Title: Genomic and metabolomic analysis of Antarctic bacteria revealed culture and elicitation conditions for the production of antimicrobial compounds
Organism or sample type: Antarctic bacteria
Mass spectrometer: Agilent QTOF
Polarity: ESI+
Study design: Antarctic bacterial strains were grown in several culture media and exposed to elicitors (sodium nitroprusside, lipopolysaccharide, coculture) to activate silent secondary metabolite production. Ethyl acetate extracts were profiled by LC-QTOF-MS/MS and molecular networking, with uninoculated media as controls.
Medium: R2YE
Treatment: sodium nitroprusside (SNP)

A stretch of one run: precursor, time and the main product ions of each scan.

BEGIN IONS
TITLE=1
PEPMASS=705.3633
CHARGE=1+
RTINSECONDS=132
705.3658 100
160.0342 2
616.1157 1
702.8856 1
642.4210 1
703.7532 1
END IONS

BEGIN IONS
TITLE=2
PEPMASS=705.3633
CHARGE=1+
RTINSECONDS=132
705.3635 100
123.0378 5
242.2806 4
403.0820 3
565.5212 1
125.1290 1
273.0663 1
END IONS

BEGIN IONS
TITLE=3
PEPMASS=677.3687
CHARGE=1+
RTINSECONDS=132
677.3684 100
515.3115 10
515.3309 9
89.0578 8
347.0942 8
325.2171 7
516.3279 6
225.0477 5
661.4299 4
601.3416 4
57.0668 4
143.0365 3
97.0981 3
71.0866 3
301.0518 3
634.2818 2
274.0787 2
337.0426 2
467.3387 2
185.0448 2
411.0556 1
554.2388 1
END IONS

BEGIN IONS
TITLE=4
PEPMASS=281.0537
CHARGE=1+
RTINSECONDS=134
157.0268 100
95.0243 85
129.0327 65
101.0382 55
103.0542 29
158.0291 28
123.0079 25
185.0217 24
133.0386 20
208.0378 20
81.0475 20
226.0520 19
180.0407 18
127.0527 18
105.0413 17
197.0692 14
78.0350 14
115.0554 14
173.0480 13
155.0550 13
181.0282 12
198.0490 12
END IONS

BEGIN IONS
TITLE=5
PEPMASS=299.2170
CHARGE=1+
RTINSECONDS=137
299.2160 100
151.0555 19
131.0474 15
159.1189 13
282.2857 12
100.1070 10
100.0522 6
133.0982 6
281.1861 5
111.0423 5
109.1035 5
134.0884 2
END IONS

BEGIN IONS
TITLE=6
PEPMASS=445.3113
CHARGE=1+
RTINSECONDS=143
445.3065 100
72.0861 13
81.0690 12
175.0515 8
117.0689 7
90.0639 5
END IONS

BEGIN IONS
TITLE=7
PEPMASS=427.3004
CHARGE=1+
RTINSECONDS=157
427.3033 100
112.0845 1
174.0309 1
266.2554 1
END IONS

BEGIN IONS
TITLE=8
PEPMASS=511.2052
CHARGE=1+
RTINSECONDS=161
511.2070 100
105.0672 80
376.1620 34
286.0107 33
391.1558 28
199.1075 26
426.1603 25
486.4812 25
219.2357 22
161.0926 20
450.3660 18
69.0693 16
508.2883 8
233.1597 7
508.5066 4
END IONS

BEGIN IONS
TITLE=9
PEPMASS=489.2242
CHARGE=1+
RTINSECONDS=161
105.0684 100
489.2220 38
369.1689 16
106.0730 11
179.0690 8
163.0676 7
371.1830 7
233.1127 7
209.1208 7
143.0858 6
293.0968 6
203.1138 6
383.1411 6
119.0500 5
75.0465 5
83.0504 5
249.1111 5
64.9744 4
111.0419 4
474.9655 4
119.0667 4
384.1569 3
END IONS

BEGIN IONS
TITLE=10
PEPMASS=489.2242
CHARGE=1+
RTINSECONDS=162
105.0688 100
119.0470 17
106.0725 13
121.0658 8
155.0710 6
57.0672 5
91.0521 5
142.0797 5
239.1413 5
317.1067 4
61.0265 4
154.0824 4
129.0593 3
END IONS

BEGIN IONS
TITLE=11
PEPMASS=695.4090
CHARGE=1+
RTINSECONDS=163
695.4092 100
535.5243 10
219.1675 10
416.1991 9
525.2904 6
317.1861 6
517.5203 5
359.2393 4
297.1050 4
675.0158 3
680.3450 3
615.8154 2
589.4019 2
END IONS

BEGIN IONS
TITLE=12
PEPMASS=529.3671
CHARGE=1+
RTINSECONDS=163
529.3707 100
57.0675 4
245.0950 3
165.0931 2
243.2358 2
98.0579 1
233.0900 1
512.4055 1
233.1455 1
511.3099 1
443.3430 1
268.0609 1
527.0518 1
526.7180 1
527.6152 1
400.2077 1
295.1299 1
91.0537 1
END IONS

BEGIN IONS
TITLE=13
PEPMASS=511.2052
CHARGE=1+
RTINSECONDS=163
511.2108 100
314.7398 12
373.1488 12
384.2097 8
493.2472 7
409.2490 7
504.2865 7
465.1016 6
298.0952 5
467.3481 5
188.0214 4
496.4999 2
199.0841 1
END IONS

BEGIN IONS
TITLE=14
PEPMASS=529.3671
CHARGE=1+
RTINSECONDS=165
529.3696 100
230.0218 6
489.2087 6
515.2755 3
123.0395 2
527.1148 1
END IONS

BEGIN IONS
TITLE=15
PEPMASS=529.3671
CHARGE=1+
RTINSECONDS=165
529.3665 100
230.0254 10
298.1675 8
461.3456 7
81.0690 7
378.3252 5
154.0215 5
301.1066 5
73.0290 4
95.0833 4
69.0339 3
515.1877 2
END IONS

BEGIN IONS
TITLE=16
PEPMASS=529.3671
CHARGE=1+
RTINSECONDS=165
529.3653 100
97.0987 30
69.0303 28
488.2609 15
196.0704 14
352.1148 13
402.2081 12
250.1605 7
307.1235 3
END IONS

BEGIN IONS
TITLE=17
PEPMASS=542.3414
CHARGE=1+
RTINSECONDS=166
353.2613 100
354.2659 55
52.9984 32
212.0631 19
355.2565 15
274.0583 15
441.3192 9
196.0771 9
439.3065 8
497.2642 7
163.1147 7
391.1528 7
132.0813 5
401.1013 5
182.0527 5
57.0672 4
353.6743 3
END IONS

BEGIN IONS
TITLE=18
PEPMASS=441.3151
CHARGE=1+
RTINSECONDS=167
441.3188 100
346.0562 9
END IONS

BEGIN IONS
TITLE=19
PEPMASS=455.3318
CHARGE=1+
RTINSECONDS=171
455.3273 100
171.0599 25
END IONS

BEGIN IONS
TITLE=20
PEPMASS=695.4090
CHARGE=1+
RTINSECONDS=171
695.4082 100
536.5402 6
356.2404 6
680.5790 5
END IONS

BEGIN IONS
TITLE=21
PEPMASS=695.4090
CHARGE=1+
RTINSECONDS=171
695.4113 100
665.5352 9
417.2153 6
533.5582 6
211.9309 5
561.3188 4
515.5558 3
369.2080 2
538.0576 1
END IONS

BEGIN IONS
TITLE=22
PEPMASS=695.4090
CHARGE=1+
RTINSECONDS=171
695.4117 100
133.0955 11
219.2062 10
641.3622 8
142.9435 7
439.2501 6
563.2963 6
578.5177 4
640.3466 4
283.2686 4
317.1681 2
693.2845 2
624.4862 2
318.1711 1
597.8372 1
END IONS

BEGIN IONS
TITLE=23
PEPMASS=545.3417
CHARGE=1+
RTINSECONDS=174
545.3454 100
119.0838 7
484.2505 5
304.1029 5
218.0764 4
327.3087 4
359.2716 3
332.2757 3
346.2776 2
258.0793 1
289.0924 1
542.4850 1
542.0579 1
389.2037 1
END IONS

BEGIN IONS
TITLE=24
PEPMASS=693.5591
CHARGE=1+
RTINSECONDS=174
693.5654 100
675.5949 1
99.1173 1
427.2165 1
309.2719 1
397.3638 1
624.7963 1
324.1079 1
679.4809 1
END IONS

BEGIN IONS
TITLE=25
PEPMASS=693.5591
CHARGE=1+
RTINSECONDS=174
693.5649 100
115.0893 3
388.9874 3
300.1056 2
71.0881 2
659.4655 2
333.0894 1
276.0786 1
505.2160 1
277.1123 1
476.0453 1
309.2804 1
139.0397 1
116.1027 1
427.3221 1
287.0781 1
211.2058 1
211.0580 1
364.1817 1
END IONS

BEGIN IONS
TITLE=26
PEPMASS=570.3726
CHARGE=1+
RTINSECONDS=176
570.3780 100
381.2969 18
212.0626 2
382.2979 2
216.0536 1
213.0654 1
182.0540 1
END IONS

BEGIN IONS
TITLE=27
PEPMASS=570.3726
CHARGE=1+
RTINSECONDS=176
381.2963 100
212.0665 70
570.3747 50
382.3059 30
213.0659 28
121.0842 17
513.3468 15
182.0544 14
55.0160 13
266.1644 11
384.3055 11
335.2456 10
286.0965 10
383.3021 10
385.2788 9
234.0758 6
73.0258 5
319.1430 5
527.3470 4
371.1430 4
97.1026 3
END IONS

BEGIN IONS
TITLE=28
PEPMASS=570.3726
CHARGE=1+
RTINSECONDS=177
570.3751 100
381.2916 3
314.1501 2
213.0636 1
568.1909 1
568.4143 1
END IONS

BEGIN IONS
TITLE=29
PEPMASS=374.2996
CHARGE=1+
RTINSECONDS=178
374.3000 100
132.0508 2
END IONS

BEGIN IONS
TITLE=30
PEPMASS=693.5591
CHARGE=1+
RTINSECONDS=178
693.5623 100
83.0827 1
END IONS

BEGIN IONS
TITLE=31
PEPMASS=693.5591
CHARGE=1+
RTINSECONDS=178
693.5655 100
660.5688 1
267.1190 1
57.0731 1
END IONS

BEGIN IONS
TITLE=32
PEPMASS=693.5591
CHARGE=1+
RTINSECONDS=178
693.5622 100
409.2249 3
69.0709 3
83.0824 3
262.0504 2
392.1504 2
311.0991 2
276.0824 1
228.0567 1
318.2391 1
675.4156 1
311.1390 1
487.3383 1
638.3895 1
540.3763 1
583.5245 1
691.2755 1
END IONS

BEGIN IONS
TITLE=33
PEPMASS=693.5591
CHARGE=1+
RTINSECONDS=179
693.5651 100
225.2645 2
69.0309 2
71.0888 1
646.6184 1
END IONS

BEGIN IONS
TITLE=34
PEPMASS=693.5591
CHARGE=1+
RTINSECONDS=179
693.5637 100
135.1123 4
653.0388 3
573.3365 3
381.2577 2
523.3845 2
111.1201 2
379.2801 2
438.3225 2
267.0512 2
59.0467 2
585.3794 2
464.3666 2
237.0953 2
349.1172 1
401.2738 1
311.3006 1
573.4093 1
313.2701 1
265.0544 1
651.2780 1
691.1053 1
END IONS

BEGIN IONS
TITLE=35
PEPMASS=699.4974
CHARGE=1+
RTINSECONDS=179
699.4987 100
586.4135 4
480.0945 2
657.4698 2
98.0962 1
413.2054 1
683.6192 1
697.0413 1
543.5873 1
667.0884 1
681.6531 1
684.9703 1
695.0401 1
264.1995 1
656.6542 1
651.0839 1
END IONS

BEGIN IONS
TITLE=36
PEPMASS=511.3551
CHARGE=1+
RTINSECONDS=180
511.3571 100
64.9773 4
495.3867 3
255.0702 3
509.2560 2
470.2232 2
496.2543 1
END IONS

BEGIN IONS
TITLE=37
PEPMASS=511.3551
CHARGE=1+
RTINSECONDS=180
511.3591 100
131.1041 7
154.0842 4
495.0534 3
374.2625 2
257.2430 2
347.1299 1
509.2950 1
496.4083 1
508.2199 1
398.3490 1
END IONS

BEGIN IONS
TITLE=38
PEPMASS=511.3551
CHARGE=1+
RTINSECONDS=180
511.3583 100
103.9818 34
190.0384 23
57.0683 14
329.0518 13
122.0635 12
186.0915 11
123.1124 11
429.2719 11
470.1854 10
426.3544 8
469.3194 7
191.0676 6
END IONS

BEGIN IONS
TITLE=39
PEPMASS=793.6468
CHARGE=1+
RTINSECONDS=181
793.6500 100
291.2883 2
687.4977 1
578.5478 1
END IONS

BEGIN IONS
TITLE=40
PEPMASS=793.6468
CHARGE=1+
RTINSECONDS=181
793.6520 100
119.0803 2
198.1099 2
297.1847 2
713.1358 1
354.0505 1
549.4794 1
109.1003 1
242.2823 1
495.4315 1
523.4616 1
493.3548 1
791.5240 1
788.9005 1
END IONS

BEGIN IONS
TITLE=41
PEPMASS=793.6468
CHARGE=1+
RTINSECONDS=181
793.6524 100
83.0801 2
495.4244 2
69.0698 2
719.3267 1
243.2863 1
561.3927 1
688.6139 1
441.2755 1
233.1592 1
776.6573 1
523.4259 1
471.3569 1
438.0661 1
192.0020 1
242.2783 1
235.1161 1
453.2681 1
578.2900 1
777.6266 1
775.6415 1
203.0554 1
END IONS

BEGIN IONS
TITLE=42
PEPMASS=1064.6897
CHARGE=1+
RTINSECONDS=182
1064.6919 100
794.8359 2
691.3198 2
657.4875 2
940.5628 1
END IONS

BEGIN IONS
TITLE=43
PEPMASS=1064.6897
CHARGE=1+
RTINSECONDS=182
1064.6960 100
90.0288 10
154.0790 6
895.6125 5
529.3562 5
572.4594 4
578.3134 3
930.7810 3
918.6161 3
1038.6472 2
1020.6839 2
1034.6631 2
261.9980 2
961.5161 2
1021.7218 1
596.3057 1
805.7629 1
812.6672 1
END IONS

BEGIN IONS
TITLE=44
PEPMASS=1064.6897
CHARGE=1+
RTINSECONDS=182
1064.6984 100
902.7231 11
160.0336 7
1009.4944 7
393.1819 7
587.3555 6
600.3402 6
917.6499 5
825.4449 5
628.3382 5
302.9680 4
1018.4654 4
841.6257 4
535.1797 4
154.0781 4
574.3969 4
873.5811 4
469.2862 3
1046.6862 3
371.8088 3
929.5464 3
1059.0341 3
END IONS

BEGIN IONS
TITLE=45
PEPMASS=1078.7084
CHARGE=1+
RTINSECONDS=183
1078.7092 100
756.5396 2
461.3719 2
878.2672 1
886.6191 1
617.4300 1
511.3332 1
965.8940 1
1033.6835 1
1073.7635 1
931.6528 1
1053.2052 1
END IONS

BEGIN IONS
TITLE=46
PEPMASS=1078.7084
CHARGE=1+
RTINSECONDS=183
1078.7096 100
424.1947 3
996.3929 3
573.4279 2
931.6324 1
END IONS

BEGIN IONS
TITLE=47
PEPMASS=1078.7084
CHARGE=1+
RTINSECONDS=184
1078.7087 100
422.2373 1
820.4717 1
580.3033 1
536.2916 1
614.3444 1
931.2740 1
731.5542 1
832.5914 1
742.5231 1
631.4089 1
772.5330 1
645.3873 1
824.4333 1
68.8786 1
683.3687 1
960.6140 1
END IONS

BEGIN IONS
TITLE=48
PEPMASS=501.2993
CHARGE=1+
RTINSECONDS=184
501.3010 100
113.1312 2
441.3476 1
END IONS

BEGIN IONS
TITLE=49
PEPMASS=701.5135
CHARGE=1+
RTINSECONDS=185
701.5169 100
489.3563 3
588.4468 3
589.4335 2
65.9548 2
79.0122 1
563.5074 1
140.0744 1
591.4443 1
197.1332 1
655.5032 1
476.2869 1
543.4183 1
522.8090 1
175.1427 1
542.4240 1
376.3163 1
443.3554 1
699.4651 1
657.5054 1
END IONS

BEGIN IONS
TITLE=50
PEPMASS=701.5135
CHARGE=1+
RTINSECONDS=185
701.5165 100
588.4346 53
590.4299 15
589.4395 14
489.3645 13
490.3655 10
154.0819 8
140.0693 7
444.3608 6
468.3797 6
542.4337 6
443.3561 6
350.2939 4
658.4954 4
253.1482 4
655.4959 3
591.3346 3
59.0489 3
445.3381 3
470.3729 3
614.0854 3
64.9776 3
END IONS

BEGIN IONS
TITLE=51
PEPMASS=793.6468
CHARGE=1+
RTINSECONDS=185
793.6537 100
790.0959 1
788.5122 1
END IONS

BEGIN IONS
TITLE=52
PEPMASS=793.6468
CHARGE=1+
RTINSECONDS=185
793.6525 100
59.0572 2
569.3741 2
311.2581 2
317.1914 1
703.6200 1
727.5486 1
629.3674 1
591.6068 1
727.5239 1
521.4495 1
778.4177 1
551.5006 1
END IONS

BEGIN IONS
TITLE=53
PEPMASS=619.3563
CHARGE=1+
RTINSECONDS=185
619.3591 100
391.2207 18
439.3384 14
615.9445 10
463.4544 10
END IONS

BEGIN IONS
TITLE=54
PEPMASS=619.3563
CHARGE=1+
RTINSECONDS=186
619.3565 100
391.2209 20
83.0831 18
391.2036 18
65.0366 12
586.4681 9
119.0916 7
336.0995 6
367.0419 4
END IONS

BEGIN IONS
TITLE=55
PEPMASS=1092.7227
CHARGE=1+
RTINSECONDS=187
1092.7313 100
685.5126 1
1046.5273 1
50.0427 1
1077.3391 1
1089.8898 1
901.6132 1
903.0654 1
END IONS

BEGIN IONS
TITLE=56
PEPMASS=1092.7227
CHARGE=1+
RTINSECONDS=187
1092.7306 100
677.3917 1
786.5625 1
1088.7672 1
END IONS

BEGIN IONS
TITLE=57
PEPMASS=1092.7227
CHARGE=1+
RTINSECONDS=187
1092.7308 100
945.6429 2
177.1040 1
407.2504 1
927.6360 1
99.0851 1
948.6677 1
1020.7059 1
784.5661 1
503.2734 1
669.3703 1
444.2516 1
END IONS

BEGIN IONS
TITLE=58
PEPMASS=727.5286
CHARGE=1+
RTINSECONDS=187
727.5340 100
615.4475 5
515.3698 5
469.3852 3
356.0822 3
193.8529 1
END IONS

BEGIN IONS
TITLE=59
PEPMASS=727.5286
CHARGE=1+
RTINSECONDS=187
727.5287 100
149.1349 6
614.4537 4
515.3691 4
118.0856 3
663.3755 3
501.3998 2
568.4297 2
629.3524 1
724.4088 1
END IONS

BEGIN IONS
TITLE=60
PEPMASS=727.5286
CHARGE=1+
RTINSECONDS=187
727.5275 100
614.4405 27
515.3719 19
72.0835 17
615.4521 9
683.5027 9
616.4758 8
483.3684 7
568.4356 6
73.0281 6
610.5826 4
471.3566 4
616.4418 4
613.4673 3
253.1484 3
684.5005 3
569.4525 2
400.9835 2
149.0519 2
711.5120 2
596.4668 1
617.4476 1
END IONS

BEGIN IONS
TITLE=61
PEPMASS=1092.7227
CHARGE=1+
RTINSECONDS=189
1092.7295 100
59.0468 3
1090.0785 2
598.3508 2
945.6649 2
945.6283 1
1087.0730 1
1082.2332 1
476.2689 1
600.4590 1
784.5761 1
615.3782 1
1086.3549 1
316.9632 1
902.6290 1
669.3705 1
852.4942 1
544.7657 1
1087.4720 1
583.4318 1
956.7196 1
END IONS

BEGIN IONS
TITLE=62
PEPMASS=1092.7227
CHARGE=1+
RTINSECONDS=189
1092.7281 100
945.6710 3
832.6047 2
824.4529 2
1050.7515 2
1085.0074 2
419.2606 2
294.1756 1
669.3435 1
1030.7289 1
917.6428 1
1089.7423 1
1064.7191 1
522.3071 1
887.5876 1
519.4131 1
408.2774 1
899.6605 1
438.2302 1
443.2688 1
651.3314 1
902.5580 1
END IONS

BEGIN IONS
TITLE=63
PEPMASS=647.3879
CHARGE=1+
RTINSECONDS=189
647.3936 100
83.0488 2
391.1497 2
69.0330 1
121.0635 1
527.3356 1
392.1518 1
249.1066 1
528.3326 1
250.1116 1
END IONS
